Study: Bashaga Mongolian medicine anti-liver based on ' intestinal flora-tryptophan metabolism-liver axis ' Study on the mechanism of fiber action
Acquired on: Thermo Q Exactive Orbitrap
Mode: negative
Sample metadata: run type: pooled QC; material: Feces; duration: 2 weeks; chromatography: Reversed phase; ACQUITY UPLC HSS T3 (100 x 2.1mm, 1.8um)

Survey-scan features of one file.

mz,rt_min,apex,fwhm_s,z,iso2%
125.872,1.30,4.8e5,10,-,-
205.082,1.30,4.6e5,8,-,-
317.147,1.30,4.1e5,10,-,-
122.893,1.30,3.7e5,10,-,-
202.071,1.30,3.5e5,18,-,-
127.869,1.30,3.4e5,10,-,-
305.064,1.30,3.3e5,8,-,-
270.911,1.30,3.3e5,6,-,-
319.114,1.30,3.1e5,8,-,-
158.846,1.30,2.9e5,8,-,-
253.056,1.30,2.8e5,8,-,-
334.125,1.30,2.7e5,8,-,-
232.093,1.30,2.5e5,8,-,-
333.059,1.30,2.3e5,10,-,-
157.061,1.30,2.3e5,8,-,-
157.862,1.30,2.3e5,12,-,-
236.034,1.30,2.2e5,8,-,-
202.083,1.30,2.1e5,8,-,-
261.073,1.30,2.0e5,10,-,-
259.022,1.30,1.9e5,10,-,-
102.055,1.30,1.5e5,8,-,-
355.118,1.30,1.4e5,8,-,-
213.016,1.30,1.2e5,8,-,-
231.018,1.33,4.9e5,8,-,-
235.942,1.33,4.8e5,10,-,-
185.986,1.33,4.7e5,8,-,-
182.012,1.33,4.7e5,8,-,-
180.033,1.33,4.2e5,10,-,-
408.000,1.33,4.0e5,8,-,-
114.933,1.33,3.8e5,76,-,-
272.054,1.33,3.7e5,10,-,-
168.980,1.33,3.1e5,8,-,-
256.049,1.33,2.8e5,10,-,-
132.899,1.33,2.7e5,10,-,-
210.007,1.33,2.7e5,12,-,-
240.018,1.33,2.5e5,10,-,-
231.098,1.33,2.4e5,6,-,-
270.959,1.33,2.4e5,12,-,-
204.087,1.33,2.3e5,12,-,-
381.108,1.33,2.3e5,12,-,-
201.007,1.33,2.1e5,6,-,-
446.178,1.33,2.0e5,8,-,-
276.987,1.33,2.0e5,8,-,-
167.996,1.33,1.9e5,8,-,-
150.970,1.33,1.9e5,10,-,-
162.076,1.33,1.8e5,8,-,-
181.071,1.33,1.8e5,14,-,-
321.130,1.33,1.8e5,12,-,-
280.104,1.33,1.7e5,8,-,-
191.055,1.33,1.7e5,21,-,-
286.060,1.33,1.6e5,8,-,-
241.793,1.33,1.5e5,8,-,-
288.953,1.33,1.4e5,8,-,-
124.890,1.33,1.4e5,10,-,-
315.980,1.33,1.3e5,8,-,-
200.056,1.33,1.3e5,10,-,-
303.953,1.33,1.1e5,12,-,-
216.099,1.33,1.0e5,19,-,-
469.051,1.33,1.0e5,8,-,-
214.020,1.33,9.3e4,8,-,-
375.060,1.33,8.7e4,10,-,-
138.970,1.37,5.0e5,8,-,-
157.013,1.37,4.9e5,12,-,-
155.865,1.37,4.4e5,8,-,-
152.995,1.37,4.3e5,8,-,-
201.920,1.37,3.3e5,10,-,-
178.071,1.37,3.2e5,8,-,-
269.941,1.37,3.1e5,10,-,-
210.991,1.37,2.9e5,10,-,-
199.027,1.37,2.8e5,8,-,-
222.829,1.37,2.8e5,8,-,-
396.115,1.37,2.6e5,8,-,-
285.029,1.37,2.3e5,10,-,-
103.039,1.37,2.2e5,12,-,-
141.867,1.37,2.2e5,8,-,-
277.973,1.37,2.2e5,10,-,-
118.926,1.37,2.2e5,74,-,-
412.031,1.37,2.1e5,6,-,-
224.826,1.37,1.9e5,10,-,-
321.963,1.37,1.9e5,12,-,-
281.923,1.37,1.9e5,10,-,-
195.007,1.37,1.9e5,8,-,-
171.946,1.37,1.9e5,14,-,-
122.974,1.37,1.7e5,10,-,-
126.904,1.37,1.6e5,8,-,-
355.088,1.37,1.6e5,16,-,-
320.008,1.37,1.5e5,12,-,-
221.023,1.37,1.5e5,14,-,-
244.166,1.37,1.4e5,8,-,-
189.857,1.37,1.3e5,8,-,-
231.968,1.37,1.2e5,14,-,-
116.034,1.37,1.2e5,8,-,-
257.034,1.37,1.2e5,17,-,-
143.864,1.37,1.2e5,8,-,-
218.067,1.37,1.0e5,23,-,-
238.987,1.37,9.4e4,10,-,-
250.093,1.37,9.3e4,16,-,-
135.029,1.37,9.3e4,10,-,-
426.126,1.37,7.4e4,8,-,-
264.073,1.40,3.9e5,8,-,-
457.120,1.40,3.7e5,10,-,-
237.018,1.40,2.9e5,10,-,-
323.979,1.40,1.9e5,6,-,-
246.109,1.40,1.7e5,8,-,-
224.023,1.40,1.6e5,17,-,-
206.996,1.40,1.4e5,10,-,-
556.073,1.40,1.3e5,12,-,-
236.077,1.40,1.2e5,16,-,-
305.135,1.40,1.1e5,17,-,-
267.029,1.40,1.1e5,8,-,-
253.014,1.40,4.7e4,10,-,-
173.056,1.43,3.8e5,12,-,-
323.099,1.43,3.8e5,15,-,-
544.073,1.43,3.7e5,6,-,-
380.924,1.43,3.7e5,17,-,-
160.061,1.43,3.4e5,12,-,-
455.102,1.43,3.3e5,10,-,-
425.071,1.43,3.1e5,6,-,-
415.109,1.43,3.1e5,8,-,-
222.007,1.43,3.0e5,6,-,-
431.005,1.43,2.8e5,8,-,-
721.199,1.43,2.5e5,6,-,-
247.962,1.43,2.5e5,12,-,-
169.017,1.43,2.5e5,14,-,-
170.045,1.43,2.4e5,12,-,-
152.001,1.43,2.4e5,10,-,-
471.077,1.43,2.4e5,6,-,-
706.125,1.43,2.4e5,10,-,-
167.001,1.43,2.3e5,10,-,-
115.039,1.43,2.1e5,12,-,-
159.077,1.43,2.0e5,10,-,-
255.018,1.43,1.9e5,12,-,-
125.023,1.43,1.8e5,14,-,-
290.088,1.43,1.8e5,8,-,-
482.020,1.43,1.6e5,6,-,-
110.974,1.43,1.6e5,12,-,-
136.862,1.43,1.4e5,21,-,-
433.120,1.43,1.4e5,6,-,-
407.097,1.43,1.3e5,8,-,-
482.037,1.43,1.3e5,13,-,-
411.024,1.43,1.3e5,17,-,-
112.984,1.43,1.3e5,15,-,-
260.089,1.43,1.2e5,10,-,-
190.071,1.43,8.9e4,16,-,-
501.146,1.43,7.9e4,13,-,-
237.061,1.47,4.5e5,23,-,-
440.026,1.47,4.5e5,17,-,-
252.018,1.47,4.1e5,17,-,-
267.072,1.47,3.4e5,14,-,-
105.018,1.47,3.3e5,6,-,-
418.112,1.47,2.9e5,14,-,-
142.050,1.47,2.3e5,10,-,-
284.045,1.47,2.1e5,15,-,-
462.093,1.47,1.8e5,17,-,-
265.057,1.47,1.7e5,17,-,-
325.078,1.47,1.6e5,8,-,-
193.017,1.47,1.6e5,11,-,-
211.028,1.47,1.6e5,17,-,-
339.094,1.47,1.6e5,13,-,-
253.002,1.47,1.5e5,15,-,-
234.062,1.47,1.5e5,17,-,-
100.039,1.47,1.5e5,8,-,-
309.083,1.47,1.3e5,10,-,-
515.209,1.47,1.2e5,8,-,-
362.990,1.47,1.2e5,13,-,-
159.029,1.47,1.1e5,13,-,-
155.034,1.47,9.7e4,10,-,-
307.072,1.50,4.4e5,11,-,-
443.141,1.50,4.3e5,11,-,-
383.120,1.50,4.0e5,13,-,-
274.105,1.50,3.9e5,13,-,-
486.032,1.50,2.9e5,13,-,-
238.129,1.50,2.7e5,11,-,-
481.168,1.50,2.7e5,9,-,-
253.093,1.50,2.4e5,11,-,-
827.267,1.50,2.3e5,11,-,-
200.067,1.50,2.2e5,9,-,-
251.077,1.50,2.0e5,15,-,-
262.057,1.50,1.9e5,13,-,-
129.018,1.50,1.9e5,21,-,-
285.022,1.50,1.8e5,9,-,-
152.011,1.50,1.6e5,9,-,-
701.191,1.50,1.4e5,17,-,-
219.051,1.50,1.4e5,13,-,-
741.230,1.50,1.4e5,9,-,-
196.072,1.50,1.4e5,9,-,-
319.000,1.50,1.3e5,11,-,-
603.086,1.50,1.1e5,11,-,-
204.051,1.50,1.1e5,11,-,-
233.066,1.50,1.1e5,13,-,-
232.039,1.50,8.9e4,9,-,-
203.103,1.50,8.0e4,9,-,-
267.018,1.50,7.7e4,9,-,-
117.018,1.50,7.5e4,13,-,-
253.119,1.50,7.0e4,9,-,-
297.083,1.50,5.6e4,10,-,-
541.135,1.54,4.4e5,13,-,-
282.029,1.54,3.5e5,11,-,-
182.056,1.54,3.4e5,9,-,-
485.152,1.54,3.4e5,11,-,-
